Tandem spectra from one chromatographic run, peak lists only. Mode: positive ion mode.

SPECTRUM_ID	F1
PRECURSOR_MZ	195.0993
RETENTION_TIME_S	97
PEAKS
84.081 (I=3) 111.943 (I=3) 113.988 (I=3) 122.093 (I=4) 134.988 (I=4) 135.043 (I=7) 138.066 (I=4) 153.003 (I=3) 154.072 (I=3) 155.978 (I=4)
161.008 (I=4) 167.133 (I=3) 179.026 (I=4) 195.099 (I=100)

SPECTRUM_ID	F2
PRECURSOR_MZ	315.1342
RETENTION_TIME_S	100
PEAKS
96.090 (I=32) 102.092 (I=74) 115.038 (I=37) 116.108 (I=25) 123.118 (I=42) 184.067 (I=30) 196.112 (I=25) 197.081 (I=33) 225.086 (I=26) 228.103 (I=25)
253.065 (I=27) 255.122 (I=31) 279.045 (I=34) 315.136 (I=100)

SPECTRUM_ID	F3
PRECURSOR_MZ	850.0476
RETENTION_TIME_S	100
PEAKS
154.993 (I=8) 225.930 (I=11) 277.922 (I=9) 309.070 (I=10) 372.995 (I=7) 395.015 (I=8) 627.001 (I=9) 633.009 (I=8) 670.433 (I=10) 807.910 (I=9)
808.005 (I=100) 809.026 (I=10) 816.351 (I=12) 850.058 (I=34)

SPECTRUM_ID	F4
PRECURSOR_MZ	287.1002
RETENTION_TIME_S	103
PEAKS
84.080 (I=4) 105.032 (I=4) 123.051 (I=11) 128.108 (I=4) 152.035 (I=5) 157.111 (I=4) 159.023 (I=4) 166.085 (I=5) 171.100 (I=7) 195.084 (I=4)
263.992 (I=4) 270.067 (I=4) 285.281 (I=4) 287.102 (I=100)

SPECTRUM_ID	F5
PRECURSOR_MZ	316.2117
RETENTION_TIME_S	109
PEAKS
102.092 (I=18) 115.039 (I=8) 117.068 (I=4) 123.114 (I=9) 133.047 (I=4) 163.146 (I=4) 171.099 (I=16) 177.164 (I=4) 241.107 (I=4) 251.121 (I=7)
255.159 (I=9) 275.257 (I=5) 287.935 (I=5) 316.215 (I=100)

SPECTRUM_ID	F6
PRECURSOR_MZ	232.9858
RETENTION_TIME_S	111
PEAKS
108.913 (I=10) 112.989 (I=8) 115.074 (I=20) 126.987 (I=9) 152.079 (I=13) 153.033 (I=22) 168.944 (I=8) 181.042 (I=15) 181.088 (I=11) 198.918 (I=10)
213.873 (I=8) 217.031 (I=8) 230.005 (I=11) 232.984 (I=100)

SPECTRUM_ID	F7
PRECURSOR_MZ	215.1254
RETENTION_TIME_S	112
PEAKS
84.961 (I=8) 136.018 (I=8) 138.984 (I=9) 145.001 (I=10) 145.997 (I=11) 172.964 (I=6) 188.068 (I=9) 193.150 (I=6) 194.057 (I=15) 197.089 (I=12)
197.119 (I=10) 215.124 (I=100)

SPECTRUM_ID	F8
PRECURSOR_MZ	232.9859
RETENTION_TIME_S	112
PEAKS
107.049 (I=6) 125.930 (I=6) 125.985 (I=14) 143.999 (I=7) 147.055 (I=5) 153.027 (I=22) 154.080 (I=6) 156.106 (I=5) 204.053 (I=5) 204.160 (I=5)
214.090 (I=5) 224.041 (I=4) 230.095 (I=5) 232.986 (I=100)

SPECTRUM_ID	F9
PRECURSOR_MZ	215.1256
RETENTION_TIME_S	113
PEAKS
109.094 (I=10) 114.092 (I=8) 133.922 (I=10) 149.957 (I=13) 156.100 (I=21) 156.141 (I=15) 158.077 (I=9) 169.943 (I=8) 170.002 (I=8) 175.987 (I=9)
176.076 (I=11) 177.040 (I=8) 197.115 (I=7) 215.128 (I=100)

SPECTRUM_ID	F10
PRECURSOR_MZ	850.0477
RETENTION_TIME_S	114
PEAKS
86.099 (I=7) 232.985 (I=21) 248.918 (I=12) 266.965 (I=7) 299.927 (I=12) 442.985 (I=20) 444.973 (I=6) 563.966 (I=7) 647.958 (I=6) 694.000 (I=7)
808.003 (I=100) 808.993 (I=10) 810.013 (I=8) 850.047 (I=27)

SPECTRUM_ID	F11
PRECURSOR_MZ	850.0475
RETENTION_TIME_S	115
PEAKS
153.025 (I=6) 175.994 (I=5) 206.049 (I=6) 232.983 (I=51) 236.957 (I=9) 350.959 (I=5) 388.984 (I=6) 423.006 (I=7) 438.031 (I=6) 442.982 (I=10)
444.996 (I=6) 808.000 (I=100) 808.990 (I=10) 850.058 (I=10)

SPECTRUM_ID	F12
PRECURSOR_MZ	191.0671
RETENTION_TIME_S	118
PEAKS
96.087 (I=67) 100.965 (I=41) 107.957 (I=44) 110.103 (I=37) 126.996 (I=40) 133.063 (I=51) 148.077 (I=42) 149.970 (I=33) 150.094 (I=70) 150.940 (I=44)
162.982 (I=40) 163.960 (I=33) 167.952 (I=100) 181.066 (I=36)

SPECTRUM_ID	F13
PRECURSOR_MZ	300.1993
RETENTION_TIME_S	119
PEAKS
85.064 (I=19) 123.116 (I=17) 126.059 (I=8) 143.093 (I=29) 145.046 (I=7) 160.954 (I=7) 162.076 (I=8) 193.140 (I=12) 201.069 (I=11) 202.108 (I=15)
221.082 (I=8) 250.164 (I=19) 272.173 (I=14) 300.199 (I=100)

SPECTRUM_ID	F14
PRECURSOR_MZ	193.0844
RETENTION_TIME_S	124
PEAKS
97.065 (I=24) 123.964 (I=23) 133.028 (I=24) 134.060 (I=26) 135.043 (I=24) 151.933 (I=28) 167.995 (I=35) 168.954 (I=21) 169.963 (I=27) 174.094 (I=29)
176.964 (I=39) 184.094 (I=28) 191.106 (I=36) 193.085 (I=100)

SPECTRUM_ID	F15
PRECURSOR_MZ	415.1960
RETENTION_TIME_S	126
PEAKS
123.117 (I=26) 184.043 (I=21) 202.117 (I=26) 207.062 (I=24) 216.122 (I=100) 217.127 (I=19) 226.076 (I=32) 227.114 (I=19) 232.092 (I=26) 295.832 (I=18)
307.190 (I=18) 326.063 (I=21) 349.064 (I=18) 373.241 (I=18)

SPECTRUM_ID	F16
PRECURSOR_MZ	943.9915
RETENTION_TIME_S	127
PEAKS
237.111 (I=16) 256.123 (I=15) 330.966 (I=16) 376.998 (I=17) 399.174 (I=15) 436.016 (I=23) 447.928 (I=17) 511.157 (I=20) 603.054 (I=16) 672.036 (I=17)
672.182 (I=20) 696.897 (I=17) 702.109 (I=18) 943.997 (I=100)

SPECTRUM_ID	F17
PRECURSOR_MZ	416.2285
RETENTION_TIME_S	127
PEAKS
90.066 (I=14) 129.103 (I=12) 159.065 (I=18) 202.105 (I=23) 216.126 (I=44) 219.069 (I=11) 227.025 (I=11) 230.913 (I=11) 232.094 (I=31) 244.084 (I=14)
252.023 (I=11) 331.218 (I=10) 381.174 (I=11) 416.228 (I=100)

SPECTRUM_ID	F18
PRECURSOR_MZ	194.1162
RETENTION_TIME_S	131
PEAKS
119.085 (I=55) 138.070 (I=100) 142.970 (I=52) 164.945 (I=29) 170.975 (I=52) 176.963 (I=53) 177.048 (I=20) 177.115 (I=58)

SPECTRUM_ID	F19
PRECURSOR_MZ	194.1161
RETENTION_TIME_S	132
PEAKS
85.065 (I=9) 100.992 (I=9) 107.089 (I=11) 113.965 (I=12) 138.059 (I=9) 159.982 (I=13) 170.975 (I=13) 171.034 (I=13) 174.996 (I=17) 175.075 (I=10)
175.099 (I=12) 176.016 (I=10) 181.988 (I=16) 194.115 (I=100)

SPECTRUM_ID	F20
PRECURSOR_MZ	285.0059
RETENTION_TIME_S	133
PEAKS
117.057 (I=24) 143.073 (I=18) 145.053 (I=11) 146.058 (I=4) 169.051 (I=7) 223.971 (I=22) 225.968 (I=40) 238.998 (I=5) 265.981 (I=32) 266.984 (I=10)
267.980 (I=100) 268.983 (I=9) 283.012 (I=7) 285.007 (I=12)

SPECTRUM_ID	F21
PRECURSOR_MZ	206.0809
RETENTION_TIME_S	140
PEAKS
118.069 (I=21) 129.013 (I=17) 130.064 (I=40) 134.067 (I=16) 159.950 (I=21) 160.072 (I=28) 161.082 (I=17) 163.002 (I=14) 166.978 (I=21) 173.077 (I=15)
175.031 (I=20) 188.069 (I=52) 195.136 (I=17) 206.083 (I=100)

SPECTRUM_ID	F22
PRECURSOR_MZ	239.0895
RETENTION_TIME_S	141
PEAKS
110.105 (I=6) 123.095 (I=5) 137.086 (I=7) 141.958 (I=7) 144.059 (I=7) 149.062 (I=5) 160.032 (I=7) 160.993 (I=6) 168.975 (I=8) 181.096 (I=8)
197.984 (I=6) 213.102 (I=6) 232.969 (I=7) 239.089 (I=100)

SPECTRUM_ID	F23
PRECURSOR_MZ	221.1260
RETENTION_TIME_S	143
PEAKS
84.957 (I=4) 105.031 (I=6) 105.070 (I=6) 149.026 (I=11) 152.966 (I=10) 153.948 (I=7) 163.060 (I=7) 172.073 (I=6) 177.033 (I=7) 179.003 (I=5)
184.007 (I=11) 193.007 (I=8) 194.117 (I=9) 221.125 (I=100)

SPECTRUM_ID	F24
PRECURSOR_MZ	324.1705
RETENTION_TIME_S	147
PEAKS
136.071 (I=13) 145.055 (I=9) 163.109 (I=8) 182.903 (I=9) 203.105 (I=11) 214.081 (I=10) 234.745 (I=9) 237.102 (I=10) 241.029 (I=15) 245.019 (I=10)
251.118 (I=29) 252.121 (I=17) 304.038 (I=9) 324.172 (I=100)

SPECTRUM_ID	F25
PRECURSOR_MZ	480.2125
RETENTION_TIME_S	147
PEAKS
135.046 (I=20) 187.973 (I=18) 194.082 (I=24) 225.116 (I=34) 227.109 (I=19) 236.123 (I=19) 273.135 (I=23) 285.135 (I=18) 286.135 (I=26) 295.201 (I=23)
303.145 (I=20) 336.194 (I=20) 357.155 (I=28) 480.216 (I=100)

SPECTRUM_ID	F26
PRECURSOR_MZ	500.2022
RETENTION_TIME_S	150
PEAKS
86.096 (I=9) 166.928 (I=12) 242.943 (I=10) 251.115 (I=26) 252.127 (I=14) 279.108 (I=24) 324.172 (I=100) 325.175 (I=37) 400.976 (I=9) 415.138 (I=8)
430.673 (I=9) 457.132 (I=9) 498.299 (I=8) 500.206 (I=61)

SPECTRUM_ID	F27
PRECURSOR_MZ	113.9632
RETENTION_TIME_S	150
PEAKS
86.096 (I=9) 93.022 (I=8) 97.028 (I=7) 100.944 (I=8) 112.031 (I=8) 113.963 (I=100)

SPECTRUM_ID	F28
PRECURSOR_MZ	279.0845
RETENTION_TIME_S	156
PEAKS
81.071 (I=9) 111.044 (I=12) 159.090 (I=10) 169.017 (I=9) 194.972 (I=9) 209.046 (I=10) 211.027 (I=10) 222.990 (I=9) 234.111 (I=9) 255.014 (I=10)
261.076 (I=11) 262.075 (I=12) 277.179 (I=9) 279.086 (I=100)

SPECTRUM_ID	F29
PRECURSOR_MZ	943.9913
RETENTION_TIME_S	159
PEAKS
185.097 (I=13) 204.086 (I=10) 261.090 (I=13) 387.960 (I=8) 452.067 (I=8) 521.912 (I=8) 562.661 (I=9) 613.191 (I=11) 614.758 (I=9) 617.849 (I=9)
757.397 (I=11) 772.442 (I=10) 827.960 (I=10) 943.993 (I=100)

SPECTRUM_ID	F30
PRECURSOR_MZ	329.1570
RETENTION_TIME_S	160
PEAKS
95.045 (I=17) 134.999 (I=16) 151.114 (I=23) 152.991 (I=14) 179.103 (I=17) 181.972 (I=17) 202.869 (I=18) 239.045 (I=14) 240.095 (I=21) 244.918 (I=13)
269.022 (I=14) 291.115 (I=17) 304.932 (I=15) 329.155 (I=100)

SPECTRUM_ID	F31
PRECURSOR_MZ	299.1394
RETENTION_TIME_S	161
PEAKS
116.106 (I=13) 123.042 (I=12) 185.922 (I=11) 192.103 (I=14) 201.041 (I=11) 212.128 (I=16) 223.096 (I=13) 225.103 (I=46) 239.126 (I=12) 264.199 (I=12)
283.104 (I=12) 284.112 (I=33) 297.238 (I=11) 299.140 (I=100)

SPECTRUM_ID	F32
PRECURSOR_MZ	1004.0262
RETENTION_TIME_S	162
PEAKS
80.948 (I=5) 169.020 (I=6) 280.906 (I=6) 311.952 (I=6) 395.947 (I=5) 407.118 (I=6) 458.817 (I=7) 617.297 (I=5) 621.202 (I=5) 767.337 (I=6)
943.879 (I=6) 943.991 (I=100) 944.914 (I=6) 944.998 (I=20)

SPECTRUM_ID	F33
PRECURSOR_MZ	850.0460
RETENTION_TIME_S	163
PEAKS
83.022 (I=10) 245.932 (I=10) 248.921 (I=8) 319.931 (I=8) 451.959 (I=12) 518.058 (I=9) 543.961 (I=11) 578.293 (I=9) 598.725 (I=11) 627.931 (I=12)
726.330 (I=10) 808.005 (I=100) 809.004 (I=9) 828.513 (I=14)

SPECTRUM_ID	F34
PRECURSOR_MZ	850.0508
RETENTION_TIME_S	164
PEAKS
83.018 (I=11) 197.052 (I=13) 245.939 (I=16) 246.921 (I=16) 288.075 (I=14) 299.924 (I=15) 449.973 (I=14) 655.962 (I=12) 676.000 (I=13) 728.389 (I=11)
807.894 (I=12) 808.007 (I=100) 809.003 (I=42) 850.049 (I=34)

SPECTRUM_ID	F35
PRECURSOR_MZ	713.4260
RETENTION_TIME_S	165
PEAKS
159.062 (I=16) 173.125 (I=11) 174.094 (I=12) 216.124 (I=74) 225.109 (I=12) 252.098 (I=15) 298.202 (I=19) 355.866 (I=14) 491.277 (I=18) 499.284 (I=13)
584.977 (I=14) 660.282 (I=17) 675.035 (I=15) 713.428 (I=100)

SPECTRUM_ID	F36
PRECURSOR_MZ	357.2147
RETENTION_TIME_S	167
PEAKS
109.102 (I=13) 123.041 (I=15) 123.113 (I=19) 136.901 (I=14) 143.092 (I=56) 174.022 (I=11) 202.109 (I=28) 216.118 (I=22) 250.155 (I=100) 251.166 (I=14)
253.110 (I=17) 262.013 (I=12) 332.991 (I=11) 357.212 (I=93)

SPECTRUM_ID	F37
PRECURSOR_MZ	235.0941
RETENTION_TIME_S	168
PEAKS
105.032 (I=11) 111.078 (I=15) 123.054 (I=18) 143.013 (I=17) 163.977 (I=12) 173.129 (I=11) 187.060 (I=12) 189.033 (I=16) 189.050 (I=12) 193.027 (I=14)
216.066 (I=13) 219.049 (I=14) 224.942 (I=16) 235.096 (I=100)

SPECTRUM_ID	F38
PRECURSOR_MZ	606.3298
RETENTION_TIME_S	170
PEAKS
160.095 (I=12) 173.126 (I=13) 183.159 (I=14) 184.073 (I=12) 222.937 (I=12) 362.227 (I=11) 363.235 (I=15) 390.239 (I=15) 407.258 (I=10) 454.045 (I=10)
475.732 (I=12) 484.744 (I=13) 581.469 (I=12) 606.329 (I=100)

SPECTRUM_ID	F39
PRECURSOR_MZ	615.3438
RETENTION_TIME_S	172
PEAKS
235.124 (I=12) 236.129 (I=13) 263.119 (I=10) 308.176 (I=100) 309.179 (I=19)

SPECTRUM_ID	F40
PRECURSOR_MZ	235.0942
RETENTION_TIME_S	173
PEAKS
90.972 (I=19) 100.985 (I=15) 128.060 (I=17) 135.026 (I=16) 153.933 (I=21) 163.066 (I=16) 163.147 (I=21) 164.062 (I=16) 192.951 (I=20) 193.933 (I=11)
212.012 (I=16) 219.206 (I=19) 229.997 (I=17) 235.094 (I=100)

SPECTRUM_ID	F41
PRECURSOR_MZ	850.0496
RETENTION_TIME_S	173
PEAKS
167.942 (I=14) 183.956 (I=9) 324.929 (I=9) 431.954 (I=11) 460.020 (I=9) 492.956 (I=9) 563.969 (I=21) 647.931 (I=8) 684.023 (I=9) 766.872 (I=10)
807.993 (I=100) 808.744 (I=9) 808.997 (I=36) 850.051 (I=32)

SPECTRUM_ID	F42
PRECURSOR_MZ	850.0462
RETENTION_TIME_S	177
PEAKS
82.946 (I=11) 155.001 (I=9) 183.057 (I=9) 277.968 (I=8) 362.981 (I=8) 412.157 (I=8) 446.066 (I=8) 532.042 (I=8) 572.886 (I=8) 596.928 (I=9)
675.977 (I=12) 756.653 (I=11) 808.001 (I=100) 850.052 (I=15)

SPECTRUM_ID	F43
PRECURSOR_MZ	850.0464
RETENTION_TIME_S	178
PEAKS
136.074 (I=13) 175.030 (I=7) 227.921 (I=7) 236.956 (I=8) 237.944 (I=9) 261.960 (I=7) 265.071 (I=7) 359.944 (I=9) 363.025 (I=7) 471.962 (I=10)
566.984 (I=8) 650.163 (I=8) 808.003 (I=100) 809.014 (I=9)

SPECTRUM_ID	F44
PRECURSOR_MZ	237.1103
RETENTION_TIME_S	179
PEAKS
135.115 (I=16) 137.062 (I=17) 156.976 (I=17) 159.008 (I=13) 163.038 (I=16) 172.978 (I=23) 177.130 (I=12) 179.042 (I=11) 179.111 (I=16) 197.010 (I=17)
204.084 (I=26) 215.037 (I=17) 220.105 (I=16) 237.113 (I=100)

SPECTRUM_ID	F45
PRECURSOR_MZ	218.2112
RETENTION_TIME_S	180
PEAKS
89.080 (I=4) 117.939 (I=4) 131.000 (I=4) 137.059 (I=9) 137.928 (I=6) 160.089 (I=5) 161.017 (I=3) 165.995 (I=5) 177.036 (I=4) 182.129 (I=4)
193.008 (I=3) 200.193 (I=4) 215.097 (I=5) 218.214 (I=100)

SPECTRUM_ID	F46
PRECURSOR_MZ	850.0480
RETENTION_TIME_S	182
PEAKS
154.998 (I=9) 237.104 (I=11) 470.550 (I=8) 506.213 (I=9) 511.078 (I=10) 512.413 (I=8) 611.124 (I=8) 675.979 (I=15) 676.349 (I=9) 738.028 (I=9)
758.976 (I=10) 801.913 (I=10) 807.995 (I=100) 809.009 (I=23)

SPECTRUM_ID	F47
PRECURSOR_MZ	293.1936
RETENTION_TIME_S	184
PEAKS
148.897 (I=16) 156.140 (I=27) 176.070 (I=15) 183.153 (I=17) 211.128 (I=71) 212.096 (I=20) 220.130 (I=31) 230.104 (I=35) 230.138 (I=16) 234.948 (I=20)
248.120 (I=50) 270.014 (I=14) 279.689 (I=100) 293.190 (I=70)

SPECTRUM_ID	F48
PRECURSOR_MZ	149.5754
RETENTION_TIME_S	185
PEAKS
76.081 (I=38) 105.033 (I=100) 106.992 (I=49) 122.096 (I=39) 131.995 (I=34) 136.022 (I=50) 146.060 (I=36) 147.072 (I=65)

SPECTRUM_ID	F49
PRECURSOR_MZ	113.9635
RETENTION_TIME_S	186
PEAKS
90.949 (I=6) 99.019 (I=15) 106.035 (I=10) 113.963 (I=100)

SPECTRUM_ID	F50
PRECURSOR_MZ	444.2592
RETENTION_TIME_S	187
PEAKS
84.081 (I=23) 94.064 (I=12) 110.073 (I=24) 132.101 (I=13) 209.117 (I=13) 216.122 (I=28) 217.126 (I=23) 223.098 (I=11) 230.140 (I=15) 302.919 (I=11)
350.710 (I=12) 405.009 (I=12) 412.056 (I=13) 444.260 (I=100)

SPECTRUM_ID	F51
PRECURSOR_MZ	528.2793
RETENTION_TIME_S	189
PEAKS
86.096 (I=100) 132.104 (I=46) 157.017 (I=23) 166.058 (I=29) 234.128 (I=18) 251.157 (I=28) 324.146 (I=23) 325.148 (I=19) 435.176 (I=17) 453.720 (I=16)
454.231 (I=38) 463.745 (I=25) 507.494 (I=21) 528.286 (I=19)

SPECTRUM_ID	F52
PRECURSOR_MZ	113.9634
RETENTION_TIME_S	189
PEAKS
90.948 (I=23) 113.963 (I=100)

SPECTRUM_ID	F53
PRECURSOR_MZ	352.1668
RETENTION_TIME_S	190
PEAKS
88.047 (I=11) 173.102 (I=14) 187.082 (I=13) 190.083 (I=13) 206.997 (I=11) 211.036 (I=13) 241.072 (I=13) 279.111 (I=18) 280.120 (I=16) 281.136 (I=15)
298.108 (I=11) 320.387 (I=15) 331.147 (I=15) 352.171 (I=100)

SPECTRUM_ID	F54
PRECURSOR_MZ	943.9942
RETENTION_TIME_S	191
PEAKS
186.085 (I=8) 200.996 (I=8) 296.787 (I=7) 329.994 (I=8) 395.127 (I=7) 396.693 (I=8) 397.112 (I=7) 408.113 (I=6) 421.000 (I=9) 474.031 (I=6)
484.307 (I=10) 744.538 (I=9) 924.148 (I=7) 943.993 (I=100)

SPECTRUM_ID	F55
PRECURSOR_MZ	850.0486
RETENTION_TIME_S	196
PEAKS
212.911 (I=13) 227.926 (I=23) 235.976 (I=13) 245.934 (I=16) 258.967 (I=12) 328.086 (I=13) 339.931 (I=12) 339.989 (I=12) 451.952 (I=17) 753.224 (I=12)
807.997 (I=100) 809.015 (I=15) 846.450 (I=15) 850.054 (I=26)

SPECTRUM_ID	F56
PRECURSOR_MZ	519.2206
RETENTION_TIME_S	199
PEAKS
199.021 (I=18) 260.019 (I=7) 343.121 (I=17) 343.189 (I=88) 344.179 (I=7) 345.190 (I=10) 387.204 (I=7) 428.194 (I=7) 433.472 (I=7) 487.985 (I=6)
498.486 (I=14) 498.708 (I=8) 511.687 (I=7) 519.226 (I=100)

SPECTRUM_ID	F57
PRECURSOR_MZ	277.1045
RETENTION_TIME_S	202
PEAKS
125.096 (I=7) 135.002 (I=8) 149.027 (I=10) 186.044 (I=6) 193.000 (I=8) 198.037 (I=6) 200.925 (I=6) 203.105 (I=10) 208.107 (I=10) 212.949 (I=7)
236.005 (I=7) 247.061 (I=10) 275.182 (I=12) 277.103 (I=100)

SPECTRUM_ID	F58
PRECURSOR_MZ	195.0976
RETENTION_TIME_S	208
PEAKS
85.909 (I=25) 89.059 (I=36) 135.043 (I=100) 138.066 (I=56) 138.100 (I=73) 145.033 (I=27) 153.069 (I=57) 161.046 (I=55) 166.041 (I=42) 170.956 (I=28)
176.093 (I=40) 180.037 (I=36) 191.027 (I=34) 192.075 (I=47)

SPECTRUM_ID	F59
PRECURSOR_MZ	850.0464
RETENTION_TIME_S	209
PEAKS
82.943 (I=10) 243.937 (I=7) 335.976 (I=8) 504.935 (I=11) 657.061 (I=8) 686.882 (I=9) 787.812 (I=9) 807.925 (I=15) 807.997 (I=100) 808.989 (I=10)
809.031 (I=8) 811.945 (I=8) 846.363 (I=8) 850.051 (I=29)

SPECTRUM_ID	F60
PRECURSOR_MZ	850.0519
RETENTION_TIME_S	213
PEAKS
206.006 (I=10) 207.957 (I=11) 244.891 (I=10) 336.040 (I=10) 365.234 (I=10) 373.055 (I=10) 471.946 (I=13) 550.964 (I=9) 563.964 (I=10) 675.978 (I=15)
807.905 (I=12) 808.000 (I=100) 808.999 (I=12) 850.044 (I=11)

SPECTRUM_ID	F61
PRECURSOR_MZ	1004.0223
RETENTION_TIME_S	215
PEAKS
195.094 (I=10) 267.982 (I=12) 363.125 (I=9) 376.871 (I=9) 652.956 (I=9) 702.039 (I=10) 711.300 (I=24) 767.138 (I=9) 796.968 (I=10) 865.085 (I=11)
943.925 (I=15) 943.991 (I=100) 944.986 (I=13) 999.917 (I=10)

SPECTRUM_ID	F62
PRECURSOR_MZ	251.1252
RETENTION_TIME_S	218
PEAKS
117.093 (I=8) 137.135 (I=8) 144.000 (I=6) 151.154 (I=8) 153.053 (I=8) 181.037 (I=8) 191.979 (I=11) 193.080 (I=14) 194.971 (I=8) 207.042 (I=8)
210.106 (I=11) 219.869 (I=9) 229.001 (I=6) 251.127 (I=100)

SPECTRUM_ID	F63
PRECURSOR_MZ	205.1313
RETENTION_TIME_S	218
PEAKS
103.946 (I=14) 113.020 (I=10) 117.071 (I=11) 121.103 (I=10) 144.001 (I=11) 145.120 (I=11) 161.134 (I=11) 163.116 (I=29) 178.121 (I=18) 181.129 (I=39)
182.960 (I=11) 185.081 (I=11) 195.021 (I=11) 205.134 (I=100)

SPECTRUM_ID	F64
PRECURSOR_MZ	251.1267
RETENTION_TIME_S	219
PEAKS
85.019 (I=11) 115.959 (I=9) 131.051 (I=10) 137.058 (I=10) 137.968 (I=7) 139.115 (I=11) 154.965 (I=11) 191.063 (I=13) 191.108 (I=11) 192.845 (I=10)
193.092 (I=10) 209.021 (I=11) 230.857 (I=13) 251.124 (I=100)

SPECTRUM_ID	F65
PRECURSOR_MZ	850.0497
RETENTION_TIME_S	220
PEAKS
79.052 (I=11) 101.933 (I=11) 245.934 (I=16) 253.039 (I=11) 275.118 (I=11) 363.193 (I=14) 448.253 (I=11) 452.936 (I=11) 614.538 (I=12) 621.746 (I=15)
725.515 (I=11) 807.913 (I=19) 807.997 (I=100) 850.047 (I=19)

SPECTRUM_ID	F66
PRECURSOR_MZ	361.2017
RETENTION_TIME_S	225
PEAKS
98.986 (I=13) 143.094 (I=17) 145.102 (I=32) 159.118 (I=13) 164.110 (I=13) 185.114 (I=19) 209.129 (I=17) 221.140 (I=18) 254.933 (I=14) 267.070 (I=13)
303.067 (I=16) 333.143 (I=13) 359.210 (I=14) 361.205 (I=100)

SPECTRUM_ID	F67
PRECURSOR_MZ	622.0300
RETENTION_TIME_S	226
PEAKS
167.942 (I=2) 212.912 (I=4) 229.920 (I=3) 246.923 (I=3) 274.934 (I=3) 289.940 (I=2) 329.956 (I=4) 349.963 (I=2) 351.955 (I=3) 455.983 (I=3)
477.991 (I=3) 493.275 (I=2) 540.008 (I=11) 622.029 (I=100)

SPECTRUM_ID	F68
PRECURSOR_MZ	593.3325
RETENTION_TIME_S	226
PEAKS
164.072 (I=15) 184.075 (I=19) 225.137 (I=12) 271.149 (I=9) 272.109 (I=11) 285.168 (I=12) 300.194 (I=10) 343.166 (I=100) 344.175 (I=70) 345.178 (I=25)
468.252 (I=10) 564.337 (I=9) 591.321 (I=37) 593.328 (I=68)

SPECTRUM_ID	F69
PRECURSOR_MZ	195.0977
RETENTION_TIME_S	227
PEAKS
80.949 (I=17) 85.947 (I=16) 105.010 (I=7) 127.038 (I=5) 135.045 (I=27) 139.046 (I=10) 154.121 (I=16) 165.065 (I=8) 166.019 (I=14) 170.974 (I=14)
171.023 (I=12) 179.143 (I=9) 195.099 (I=100)

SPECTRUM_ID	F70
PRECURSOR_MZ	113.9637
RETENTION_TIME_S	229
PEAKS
97.033 (I=22) 97.065 (I=17) 113.963 (I=100)

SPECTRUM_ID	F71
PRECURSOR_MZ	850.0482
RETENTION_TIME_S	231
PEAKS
120.087 (I=14) 227.924 (I=24) 245.932 (I=14) 250.097 (I=12) 269.089 (I=16) 321.157 (I=11) 411.944 (I=14) 451.950 (I=11) 569.174 (I=15) 575.149 (I=13)
709.813 (I=13) 808.004 (I=100) 809.001 (I=15) 843.686 (I=15)

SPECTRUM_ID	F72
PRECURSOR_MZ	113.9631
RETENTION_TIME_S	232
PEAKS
90.946 (I=5) 100.945 (I=5) 113.964 (I=100)

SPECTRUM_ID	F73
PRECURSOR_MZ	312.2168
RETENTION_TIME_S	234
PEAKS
85.030 (I=16) 131.003 (I=19) 173.058 (I=16) 180.139 (I=19) 190.985 (I=15) 195.059 (I=22) 213.111 (I=15) 226.117 (I=14) 228.070 (I=14) 237.103 (I=15)
253.152 (I=16) 270.033 (I=15) 271.248 (I=16) 312.219 (I=100)

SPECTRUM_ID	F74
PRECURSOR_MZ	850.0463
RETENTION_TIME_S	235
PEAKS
167.940 (I=10) 227.924 (I=14) 299.924 (I=16) 324.936 (I=10) 381.148 (I=9) 526.089 (I=12) 543.968 (I=10) 566.877 (I=9) 636.001 (I=9) 747.901 (I=10)
807.929 (I=14) 808.011 (I=100) 808.998 (I=31) 810.012 (I=10)

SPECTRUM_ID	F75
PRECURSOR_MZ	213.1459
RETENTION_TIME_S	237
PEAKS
97.066 (I=4) 111.080 (I=4) 125.990 (I=12) 143.995 (I=10) 155.077 (I=4) 155.102 (I=4) 167.016 (I=6) 172.953 (I=4) 177.125 (I=5) 181.123 (I=13)
188.058 (I=5) 195.137 (I=5) 210.103 (I=6) 213.146 (I=100)

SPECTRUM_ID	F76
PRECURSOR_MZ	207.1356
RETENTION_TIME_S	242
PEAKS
133.057 (I=7) 147.104 (I=12) 148.085 (I=7) 149.054 (I=10) 158.075 (I=9) 165.055 (I=8) 167.106 (I=6) 168.079 (I=5) 171.000 (I=8) 172.030 (I=7)
179.097 (I=10) 189.022 (I=5) 189.087 (I=6) 207.134 (I=100)

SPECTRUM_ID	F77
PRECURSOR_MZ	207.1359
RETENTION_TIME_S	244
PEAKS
125.987 (I=9) 131.003 (I=9) 133.069 (I=12) 144.997 (I=18) 148.088 (I=15) 149.047 (I=10) 155.040 (I=16) 163.104 (I=12) 177.011 (I=11) 177.088 (I=16)
188.020 (I=9) 188.128 (I=12) 193.984 (I=16) 207.133 (I=100)

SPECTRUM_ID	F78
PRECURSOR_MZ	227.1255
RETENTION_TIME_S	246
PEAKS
85.063 (I=10) 95.086 (I=9) 99.043 (I=15) 105.935 (I=10) 113.964 (I=11) 136.949 (I=10) 148.089 (I=13) 157.061 (I=11) 167.992 (I=10) 185.013 (I=11)
185.100 (I=9) 205.100 (I=10) 217.062 (I=9) 227.125 (I=100)

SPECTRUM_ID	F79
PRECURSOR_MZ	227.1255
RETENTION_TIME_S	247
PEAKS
84.950 (I=9) 119.087 (I=11) 120.982 (I=14) 124.086 (I=8) 143.958 (I=8) 144.990 (I=10) 161.974 (I=8) 184.088 (I=8) 185.064 (I=8) 185.096 (I=16)
186.956 (I=8) 200.081 (I=8) 204.946 (I=9) 227.124 (I=100)

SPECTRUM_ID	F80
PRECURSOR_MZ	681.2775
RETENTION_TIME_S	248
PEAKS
139.898 (I=12) 193.084 (I=16) 224.103 (I=17) 225.100 (I=20) 264.101 (I=12) 271.145 (I=15) 299.139 (I=100) 300.144 (I=25) 369.144 (I=24) 411.153 (I=12)
412.142 (I=11) 429.171 (I=95) 430.174 (I=16) 650.244 (I=14)

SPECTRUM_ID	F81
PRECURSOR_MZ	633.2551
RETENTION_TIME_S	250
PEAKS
124.996 (I=14) 181.094 (I=16) 205.085 (I=14) 255.119 (I=20) 269.132 (I=21) 271.113 (I=22) 299.135 (I=14) 345.144 (I=100) 346.134 (I=13) 347.123 (I=20)
367.298 (I=15) 461.326 (I=15) 629.967 (I=13) 633.255 (I=28)

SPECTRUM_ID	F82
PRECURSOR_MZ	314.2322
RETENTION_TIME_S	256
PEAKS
83.021 (I=9) 85.027 (I=50) 111.053 (I=9) 145.100 (I=10) 189.114 (I=10) 196.051 (I=11) 198.094 (I=10) 215.028 (I=12) 219.011 (I=10) 231.939 (I=12)
253.137 (I=9) 269.189 (I=13) 312.207 (I=17) 314.236 (I=100)

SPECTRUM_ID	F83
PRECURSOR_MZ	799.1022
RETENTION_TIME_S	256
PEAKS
157.133 (I=23) 183.148 (I=33) 199.106 (I=28) 201.097 (I=30) 215.136 (I=30) 217.136 (I=29) 243.138 (I=55) 314.174 (I=81) 315.174 (I=21) 399.269 (I=46)
412.247 (I=21) 427.254 (I=100) 428.266 (I=20) 799.101 (I=61)

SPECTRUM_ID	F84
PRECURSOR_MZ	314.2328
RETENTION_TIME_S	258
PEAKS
85.027 (I=36) 101.065 (I=2) 107.084 (I=4) 111.120 (I=3) 117.035 (I=3) 153.125 (I=6) 171.136 (I=3) 183.114 (I=3) 186.075 (I=3) 201.031 (I=3)
255.159 (I=17) 256.161 (I=4) 265.182 (I=4) 314.234 (I=100)

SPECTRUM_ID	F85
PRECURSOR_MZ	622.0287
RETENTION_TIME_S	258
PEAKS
167.941 (I=4) 204.972 (I=5) 227.955 (I=5) 245.934 (I=7) 267.946 (I=4) 269.938 (I=13) 274.929 (I=7) 290.006 (I=4) 413.983 (I=3) 477.988 (I=3)
504.049 (I=6) 540.006 (I=13) 558.019 (I=4) 622.031 (I=100)

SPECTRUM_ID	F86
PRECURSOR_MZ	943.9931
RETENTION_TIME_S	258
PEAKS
129.100 (I=15) 159.073 (I=12) 225.067 (I=16) 229.098 (I=13) 312.868 (I=19) 339.073 (I=13) 370.933 (I=17) 539.083 (I=15) 580.221 (I=13) 615.836 (I=13)
662.193 (I=14) 756.809 (I=13) 881.719 (I=23) 943.985 (I=100)

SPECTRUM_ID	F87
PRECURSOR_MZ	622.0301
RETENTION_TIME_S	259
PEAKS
161.977 (I=3) 227.924 (I=7) 229.927 (I=4) 245.935 (I=7) 247.935 (I=4) 249.927 (I=4) 267.937 (I=6) 287.950 (I=5) 393.973 (I=5) 413.979 (I=7)
476.009 (I=6) 516.864 (I=4) 540.001 (I=16) 622.028 (I=100)

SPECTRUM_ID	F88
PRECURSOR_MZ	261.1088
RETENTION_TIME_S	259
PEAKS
100.078 (I=9) 111.044 (I=11) 122.001 (I=10) 132.088 (I=12) 135.942 (I=8) 145.068 (I=9) 162.936 (I=8) 163.104 (I=10) 191.026 (I=9) 197.116 (I=9)
224.178 (I=11) 248.039 (I=11) 254.993 (I=10) 261.108 (I=100)

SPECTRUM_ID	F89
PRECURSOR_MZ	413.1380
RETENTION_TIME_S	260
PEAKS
82.074 (I=9) 85.063 (I=9) 135.122 (I=10) 142.939 (I=100) 161.091 (I=8) 213.111 (I=9) 252.859 (I=10) 271.209 (I=20) 288.909 (I=10) 291.895 (I=9)
323.109 (I=15) 325.992 (I=9) 332.224 (I=9) 352.159 (I=20)

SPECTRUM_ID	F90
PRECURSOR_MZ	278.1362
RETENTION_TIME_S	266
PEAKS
109.100 (I=18) 133.013 (I=20) 153.093 (I=18) 163.065 (I=14) 163.146 (I=15) 166.949 (I=16) 169.095 (I=19) 171.087 (I=17) 177.129 (I=14) 181.004 (I=20)
184.072 (I=23) 200.123 (I=20) 203.020 (I=16) 278.135 (I=100)

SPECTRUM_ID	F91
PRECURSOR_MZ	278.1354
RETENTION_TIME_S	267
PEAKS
104.108 (I=11) 108.092 (I=10) 109.064 (I=12) 123.040 (I=11) 125.988 (I=11) 167.110 (I=11) 175.986 (I=10) 181.085 (I=11) 190.097 (I=14) 205.029 (I=12)
229.111 (I=9) 271.081 (I=11) 276.054 (I=13) 278.134 (I=100)

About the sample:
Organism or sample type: Homo sapiens
Mass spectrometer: maXis 4G
Preparation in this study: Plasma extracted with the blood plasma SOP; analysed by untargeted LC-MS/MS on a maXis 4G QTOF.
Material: blood plasma
Clinical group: healthy
Data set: Nobel twin study blood plasma
Keywords: blood, serum, twins, NAFLD, Cirrhosis
MassIVE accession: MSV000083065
